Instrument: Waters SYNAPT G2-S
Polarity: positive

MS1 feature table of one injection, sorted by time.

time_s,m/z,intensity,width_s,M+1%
549,614.485,2.0e3,12,-
550,974.511,2.1e3,18,-
551,811.450,2.8e3,15,-
551,897.458,2.8e3,22,-
552,771.485,2.5e3,24,-
553,730.567,2.9e3,36,-
553,658.510,2.5e3,18,-
554,910.558,2.9e3,31,-
554,593.597,2.4e3,4,-
555,855.477,2.5e3,23,-
559,516.301,2.6e3,8,-
560,609.380,3.0e3,60,-
562,1089.579,2.9e3,4,-
562,853.572,2.7e3,18,-
562,1046.552,2.6e3,13,-
563,806.495,3.3e3,63,-
563,774.595,2.9e3,22,-
563,614.485,2.6e3,26,-
564,762.470,2.9e3,63,-
564,146.981,2.4e3,16,-
565,604.447,2.5e3,6,-
566,562.305,2.8e3,27,-
566,540.447,2.5e3,19,-
567,534.270,3.2e3,26,-
567,644.394,3.2e3,28,-
567,1068.647,3.1e3,32,-
567,716.551,3.1e3,62,-
567,116.053,3.1e3,32,-
567,767.426,2.9e3,31,-
567,866.532,2.7e3,31,-
567,699.409,2.6e3,15,-
567,797.403,2.6e3,21,-
569,877.534,3.2e3,64,-
569,943.529,2.5e3,5,-
570,664.389,3.1e3,33,-
570,613.377,3.0e3,35,-
570,429.319,2.9e3,28,-
570,655.382,2.9e3,29,-
570,611.357,2.4e3,16,-
570,419.277,2.4e3,12,-
570,886.459,2.3e3,23,-
571,1018.538,3.2e3,25,-
571,540.854,3.2e3,20,-
571,921.695,3.0e3,8,-
571,855.478,3.0e3,29,-
572,349.184,2.5e3,25,-
572,535.334,2.3e3,9,-
573,910.559,2.8e3,26,-
573,1089.577,2.6e3,15,-
573,998.612,2.3e3,18,-
574,74.097,2.1e3,11,-
575,568.834,3.1e3,25,-
575,546.821,2.7e3,33,-
575,743.435,2.4e3,20,-
575,926.633,2.4e3,7,-
575,915.515,2.3e3,18,-
576,1030.580,3.3e3,32,-
576,614.837,2.8e3,26,-
576,458.353,2.6e3,31,-
576,867.603,2.3e3,16,-
577,1105.588,3.0e3,60,-
577,941.485,3.0e3,14,-
577,838.592,2.9e3,10,-
577,799.111,2.6e3,10,-
577,215.126,2.5e3,31,-
577,474.753,2.2e3,20,-
577,560.328,2.0e3,11,-
577,780.552,1.9e3,6,-
578,617.385,3.0e3,26,-
578,540.291,3.0e3,31,-
578,685.900,2.9e3,14,-
578,974.511,2.9e3,32,-
578,598.489,2.8e3,22,-
578,548.341,2.6e3,16,-
578,771.486,2.6e3,19,-
578,633.304,2.5e3,18,-
578,921.560,2.5e3,8,-
578,818.619,2.4e3,8,-
578,543.842,2.2e3,27,-
579,751.522,3.0e3,11,-
579,606.332,2.7e3,11,-
579,959.539,2.2e3,19,-
580,662.359,3.2e3,49,-
580,584.357,2.7e3,14,-
580,925.624,2.6e3,11,-
580,1129.687,2.3e3,11,-
580,596.383,2.1e3,6,-
580,907.261,2.1e3,10,-
580,284.331,2.0e3,7,-
581,650.357,3.1e3,27,-
581,630.325,2.8e3,23,-
581,385.293,2.8e3,28,-
581,472.340,2.7e3,25,-
581,877.669,2.2e3,10,-
581,723.509,2.1e3,14,-
581,699.410,2.0e3,5,-
582,1073.601,2.9e3,27,-
582,341.267,2.4e3,15,-
582,685.436,2.4e3,9,-
582,686.402,2.2e3,6,-
